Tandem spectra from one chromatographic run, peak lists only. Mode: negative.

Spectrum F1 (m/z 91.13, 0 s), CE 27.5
90.89:100 88.89:5 70.85:7 58.96:4

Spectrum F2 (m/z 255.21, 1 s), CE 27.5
255.20:53 246.00:14 237.84:13 236.82:100 225.12:6 211.06:12 197.86:3

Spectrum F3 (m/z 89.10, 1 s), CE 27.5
88.95:100 87.90:5

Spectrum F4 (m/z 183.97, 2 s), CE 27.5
183.92:16 168.06:6 166.96:3 166.05:3 165.07:100 155.92:8 154.94:15 141.04:13 139.99:7 138.97:93 136.97:5 124.98:12 114.17:4 109.14:9 107.19:4 101.02:18 98.92:3 96.06:24 88.94:49 88.29:10 68.90:4 56.72:3

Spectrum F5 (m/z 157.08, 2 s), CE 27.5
157.02:100 139.99:1 138.98:7 138.07:2 127.02:1 117.06:1 112.94:8 112.02:2 111.14:1 101.00:1 95.11:1

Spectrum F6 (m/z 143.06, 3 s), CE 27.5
143.03:100 124.84:8 114.15:1 112.84:3 98.97:5 94.00:1 71.07:2

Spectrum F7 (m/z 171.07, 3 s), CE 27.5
171.08:100 154.11:1 153.03:17 152.27:4 139.16:1 137.98:1 127.04:21 126.13:3 125.13:8 112.74:3 111.03:1 109.06:1 103.01:1 99.04:1 96.99:1 85.99:1 74.91:2 73.08:1 58.95:1

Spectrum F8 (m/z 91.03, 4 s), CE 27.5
91.01:100 89.01:9 71.04:9 58.92:7

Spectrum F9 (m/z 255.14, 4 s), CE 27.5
255.12:40 244.76:9 237.99:12 236.96:100 235.84:28 232.96:6 231.80:5 211.08:7 209.94:4 197.04:5 157.02:6 114.82:4 109.07:6

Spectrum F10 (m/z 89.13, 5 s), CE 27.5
89.01:100 71.06:1

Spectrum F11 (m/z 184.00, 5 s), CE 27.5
184.03:7 167.15:16 166.00:34 165.02:100 155.25:7 153.17:5 151.89:5 151.10:11 141.04:9 140.15:33 139.02:85 135.04:8 134.24:3 125.86:6 123.33:18 121.18:4 101.04:16 96.02:4 92.95:10 88.98:90 68.91:17 58.79:15 57.98:5

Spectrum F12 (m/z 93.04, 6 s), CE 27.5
92.89:100 91.94:4

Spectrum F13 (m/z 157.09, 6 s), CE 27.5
157.10:100 138.93:7 137.91:1 128.07:1 125.02:1 116.87:1 114.00:1 113.00:4 111.02:1 100.74:1

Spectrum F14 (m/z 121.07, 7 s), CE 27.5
121.00:100 101.01:1 77.00:3

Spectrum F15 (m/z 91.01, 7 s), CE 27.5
90.95:100 88.97:3 71.02:6 59.01:4

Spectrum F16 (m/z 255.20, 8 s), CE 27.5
255.16:54 245.94:13 238.05:8 236.80:100 225.99:9 192.74:6 167.25:6 141.24:3 123.17:4

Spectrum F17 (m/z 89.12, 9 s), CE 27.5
88.92:100 88.13:11

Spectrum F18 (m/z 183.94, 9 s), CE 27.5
166.92:9 165.92:12 165.10:62 163.21:4 155.24:54 154.21:7 141.05:7 140.15:27 139.03:57 125.27:7 123.80:27 122.11:3 121.13:9 119.26:4 113.20:7 109.05:13 101.19:4 91.93:15 88.93:100 69.02:6 57.11:17

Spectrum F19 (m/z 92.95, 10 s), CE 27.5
92.87:100

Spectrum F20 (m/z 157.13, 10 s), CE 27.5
157.07:100 138.86:6 137.98:2 127.10:1 116.85:1 113.11:5 111.25:2 100.84:1 98.68:2 85.01:1 83.05:1 56.05:1

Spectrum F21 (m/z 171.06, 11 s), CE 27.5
171.10:100 153.82:4 152.99:11 151.92:3 143.14:1 141.00:1 127.95:1 127.05:18 126.34:3 125.16:4 113.08:1 112.31:1 110.99:1 108.96:1 106.21:3 57.07:1

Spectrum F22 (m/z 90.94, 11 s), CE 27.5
90.93:100 88.91:5 70.95:6 58.95:4

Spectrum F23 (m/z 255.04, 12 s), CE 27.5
255.02:58 246.19:16 244.80:20 238.63:6 237.89:18 236.85:100 235.93:6 213.00:7 210.97:10 112.90:4

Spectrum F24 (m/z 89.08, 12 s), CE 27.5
88.93:100 87.94:7

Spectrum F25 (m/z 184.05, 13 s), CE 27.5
183.90:3 174.02:16 168.06:6 167.09:6 165.73:4 165.09:58 155.04:30 153.07:14 141.82:4 140.97:6 139.96:6 139.07:100 125.26:4 121.24:14 101.08:18 97.77:5 97.05:9 92.98:4 92.00:3 88.99:57 83.16:8 68.97:3

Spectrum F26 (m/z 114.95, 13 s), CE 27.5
114.98:100 97.02:1 71.02:2

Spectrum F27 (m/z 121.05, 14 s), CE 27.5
120.94:100 93.03:2 76.97:3

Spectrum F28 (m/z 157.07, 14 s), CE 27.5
157.02:100 139.08:6 137.83:1 127.95:1 126.91:2 116.97:1 115.13:1 114.15:1 113.13:7 111.10:1 100.98:1 96.77:1 74.01:1

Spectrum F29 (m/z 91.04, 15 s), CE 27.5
90.96:100 89.00:3 70.99:10 59.02:4

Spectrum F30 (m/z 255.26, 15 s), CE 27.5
255.47:17 246.93:8 246.02:7 238.02:11 236.82:100 226.01:6 211.08:25 197.39:4 192.12:5 178.20:4 154.88:6 129.03:5 126.18:7

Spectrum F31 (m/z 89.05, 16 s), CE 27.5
89.00:100 87.99:10

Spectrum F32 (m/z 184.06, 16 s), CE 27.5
184.19:5 175.17:6 167.03:9 166.04:6 165.03:50 155.16:4 154.53:6 153.82:17 151.12:6 148.18:3 140.96:15 140.04:10 138.99:100 137.14:11 125.14:3 112.99:3 111.09:9 109.04:6 100.87:8 97.00:6 89.01:17 72.89:3 69.02:6

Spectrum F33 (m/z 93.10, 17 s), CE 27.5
92.91:100 92.08:8

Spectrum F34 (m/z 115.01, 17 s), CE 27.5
115.02:100 96.95:1 86.87:1 70.99:3

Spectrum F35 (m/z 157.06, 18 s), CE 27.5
157.02:100 138.91:5 128.95:1 125.05:1 116.98:1 113.09:10 111.94:1 110.96:1 85.10:1 83.17:2

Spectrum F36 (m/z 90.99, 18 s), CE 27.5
91.00:100 88.95:4 70.96:6 58.98:5

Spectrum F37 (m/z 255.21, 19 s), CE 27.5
255.01:40 246.82:5 244.96:8 237.82:6 236.79:100 235.88:6 233.90:13 213.12:3 212.06:4 135.16:4

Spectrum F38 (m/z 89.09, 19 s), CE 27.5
88.95:100 71.02:1

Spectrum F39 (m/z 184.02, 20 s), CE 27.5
166.72:16 165.01:74 155.04:13 141.38:4 140.63:14 139.08:100 125.20:13 122.99:12 120.93:8 109.04:14 101.90:5 100.98:11 97.15:19 88.93:58 69.03:7 57.14:9

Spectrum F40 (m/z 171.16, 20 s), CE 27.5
171.06:100 154.09:5 152.96:20 152.02:3 143.15:7 141.88:4 140.74:2 128.11:4 127.07:22 126.43:15 125.04:8 113.79:1 113.03:2 112.18:1 108.94:4 83.10:1 58.88:2

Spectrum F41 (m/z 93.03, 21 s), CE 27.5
92.96:100 91.92:2

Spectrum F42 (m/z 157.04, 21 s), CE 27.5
157.09:100 139.05:4 138.10:1 129.20:2 114.12:1 112.93:8 111.19:1 72.97:1

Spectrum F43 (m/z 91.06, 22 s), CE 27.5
90.91:100 88.92:4 70.95:7 59.02:6

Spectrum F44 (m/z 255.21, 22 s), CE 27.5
255.20:29 246.13:8 245.25:7 237.99:21 236.88:100 235.91:23 233.11:4 223.37:4 210.99:29 195.19:8 188.88:3 180.27:5 141.34:4 128.09:3

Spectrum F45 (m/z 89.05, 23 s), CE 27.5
89.02:100 88.01:7

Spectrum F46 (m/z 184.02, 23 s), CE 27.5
166.88:13 165.86:24 165.00:40 155.99:3 155.15:10 152.95:6 142.87:3 141.12:19 140.10:12 138.99:100 137.04:5 127.28:12 125.17:4 121.15:3 111.85:5 110.97:8 108.88:5 107.17:4 100.91:7 92.94:5 89.03:42 83.20:4 73.10:4 69.10:5 56.99:7

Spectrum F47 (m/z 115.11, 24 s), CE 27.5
115.03:100 97.00:1 71.04:2

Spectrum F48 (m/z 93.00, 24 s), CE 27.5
92.92:100

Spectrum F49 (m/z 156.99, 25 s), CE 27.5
157.07:100 138.92:6 138.16:2 127.97:1 116.98:1 112.98:9 111.02:2

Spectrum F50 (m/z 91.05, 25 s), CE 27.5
90.87:100 89.07:4 71.05:5 59.00:3

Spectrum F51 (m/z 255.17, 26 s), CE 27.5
255.18:26 246.43:4 245.41:14 241.60:4 237.85:14 236.79:100 235.62:13 226.77:4 210.94:4 198.94:3 192.01:16 183.53:5

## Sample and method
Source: Rattus norvegicus
Acquired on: Thermo Q Exactive Orbitrap
Sample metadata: material: brain tissue; method: negative mode, reversed phase C18-PFP; chromatography: Reversed phase; ACE Excel 2 C18-PFP (100 x 2.1mm, 2um)
Title: Cocaine administration and withdrawal
